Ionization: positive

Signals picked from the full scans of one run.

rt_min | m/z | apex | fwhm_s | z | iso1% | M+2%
4.23 | 143.971 | 5.6e0 | 2 | - | - | -
4.24 | 110.025 | 1.7e1 | 4 | - | - | -
4.24 | 156.970 | 1.1e1 | 5 | - | - | -
4.24 | 241.889 | 8.1e0 | 2 | - | - | -
4.25 | 610.219 | 2.2e1 | 5 | - | - | -
4.25 | 115.972 | 1.4e1 | 5 | - | - | -
4.26 | 237.184 | 4.3e1 | 4 | - | - | -
4.26 | 186.958 | 3.8e1 | 10 | - | - | -
4.26 | 100.512 | 6.1e0 | 2 | - | - | -
4.28 | 449.087 | 3.5e1 | 5 | - | - | -
4.29 | 651.050 | 3.8e1 | 3 | - | - | -
4.29 | 1214.168 | 1.6e1 | 3 | - | - | -
4.30 | 325.033 | 2.8e1 | 4 | - | - | -
4.30 | 102.093 | 6.1e0 | 4 | - | - | -
4.30 | 151.040 | 7.1e0 | 5 | - | - | -
4.31 | 100.516 | 1.2e1 | 3 | - | - | -
4.32 | 112.020 | 1.3e1 | 3 | - | - | -
4.32 | 143.043 | 9.1e0 | 7 | - | - | -
4.33 | 141.963 | 4.9e1 | 42 | - | - | -
4.33 | 102.023 | 1.2e1 | 3 | - | - | -
4.34 | 110.022 | 1.2e1 | 6 | - | - | -
4.34 | 114.969 | 6.5e0 | 5 | - | - | -
4.36 | 158.004 | 4.1e1 | 11 | - | - | -
4.36 | 611.124 | 2.0e1 | 8 | 1 | 25 | -
4.38 | 112.025 | 1.0e1 | 4 | - | - | -
4.40 | 664.019 | 2.7e1 | 5 | - | - | -
4.40 | 566.116 | 2.3e1 | 5 | - | - | -
4.40 | 156.968 | 1.0e1 | 8 | - | - | -
4.40 | 567.129 | 7.2e0 | 5 | - | - | -
4.41 | 840.055 | 4.8e1 | 3 | - | - | -
4.41 | 791.151 | 4.0e1 | 3 | - | - | -
4.41 | 1464.165 | 3.6e1 | 3 | 1 | 114 | -
4.41 | 665.033 | 2.1e1 | 3 | - | - | -
4.41 | 577.098 | 1.1e1 | 3 | - | - | -
4.41 | 117.943 | 8.1e0 | 4 | - | - | -
4.42 | 786.118 | 2.1e1 | 4 | - | - | -
4.42 | 677.051 | 1.2e1 | 2 | - | - | -
4.43 | 841.065 | 4.3e1 | 5 | - | - | -
4.43 | 624.129 | 3.3e1 | 3 | - | - | -
4.43 | 219.100 | 2.7e1 | 2 | - | - | -
4.44 | 111.992 | 1.2e1 | 3 | - | - | -
4.44 | 817.146 | 7.1e0 | 4 | - | - | -
4.46 | 804.373 | 1.2e1 | 3 | - | - | -
4.46 | 159.968 | 1.1e1 | 5 | - | - | -
4.46 | 143.047 | 9.1e0 | 8 | - | - | -
4.47 | 156.962 | 1.2e1 | 4 | - | - | -
4.48 | 114.974 | 1.2e1 | 5 | - | - | -
4.48 | 110.024 | 1.1e1 | 4 | - | - | -
4.49 | 186.957 | 4.4e1 | 11 | - | - | -
4.49 | 736.682 | 1.8e1 | 4 | - | - | -
4.51 | 801.173 | 3.1e1 | 3 | - | - | -
4.51 | 112.967 | 1.2e1 | 3 | - | - | -
4.51 | 235.174 | 1.1e1 | 4 | - | - | -
4.52 | 536.200 | 2.1e1 | 4 | - | - | -
4.52 | 112.020 | 1.8e1 | 5 | - | - | -
4.52 | 130.013 | 1.5e1 | 15 | - | - | -
4.52 | 171.992 | 1.3e1 | 8 | - | - | -
4.52 | 715.092 | 5.0e1 | 2 | - | - | -
4.53 | 653.102 | 4.6e1 | 3 | - | - | -
4.53 | 682.095 | 2.9e1 | 4 | - | - | -
4.54 | 111.991 | 2.1e1 | 2 | - | - | -
4.54 | 156.968 | 1.4e1 | 7 | - | - | -
4.55 | 279.162 | 5.0e1 | 3 | - | - | -
4.56 | 182.968 | 1.4e1 | 5 | - | - | -
4.56 | 114.977 | 1.4e1 | 5 | - | - | -
4.57 | 147.052 | 6.0e0 | 3 | - | - | -
4.57 | 609.140 | 2.6e1 | 3 | - | - | -
4.58 | 143.042 | 8.1e0 | 12 | - | - | -
4.59 | 130.014 | 1.6e1 | 3 | - | - | -
4.60 | 169.976 | 1.5e1 | 8 | - | - | -
4.60 | 139.993 | 8.9e0 | 8 | - | - | -
4.61 | 154.988 | 1.7e1 | 6 | - | - | -
4.61 | 112.017 | 1.6e1 | 3 | - | - | -
4.61 | 115.969 | 1.1e1 | 6 | - | - | -
4.62 | 581.126 | 2.6e1 | 3 | - | - | -
4.62 | 117.935 | 8.1e0 | 6 | - | - | -
4.65 | 543.151 | 4.3e1 | 3 | - | - | -
4.66 | 593.104 | 3.0e1 | 6 | - | - | -
4.67 | 116.977 | 7.1e0 | 4 | - | - | -
4.68 | 171.994 | 1.1e1 | 4 | - | - | -
4.69 | 577.118 | 1.9e1 | 5 | - | - | -
4.69 | 102.020 | 1.6e1 | 6 | - | - | -
4.69 | 115.973 | 1.5e1 | 7 | - | - | -
4.70 | 595.142 | 2.5e1 | 7 | - | - | -
4.70 | 111.523 | 9.1e0 | 6 | - | - | -
4.72 | 186.958 | 4.0e1 | 11 | - | - | -
4.74 | 112.976 | 1.1e1 | 5 | - | - | -
4.74 | 625.134 | 2.1e1 | 2 | - | - | -
4.74 | 656.149 | 2.0e1 | 3 | - | - | -
4.76 | 111.990 | 1.9e1 | 14 | - | - | -
4.76 | 102.019 | 1.9e1 | 10 | - | - | -
4.76 | 114.977 | 1.0e1 | 6 | - | - | -
4.77 | 159.966 | 1.6e1 | 6 | - | - | -
4.77 | 117.941 | 8.2e0 | 7 | - | - | -
4.78 | 182.966 | 1.4e1 | 5 | - | - | -
4.78 | 112.957 | 1.3e1 | 5 | - | - | -
4.78 | 373.115 | 7.1e0 | 4 | - | - | -
4.79 | 130.011 | 1.9e1 | 4 | - | - | -
4.79 | 100.514 | 1.2e1 | 7 | - | - | -
4.79 | 626.231 | 6.1e0 | 5 | - | - | -
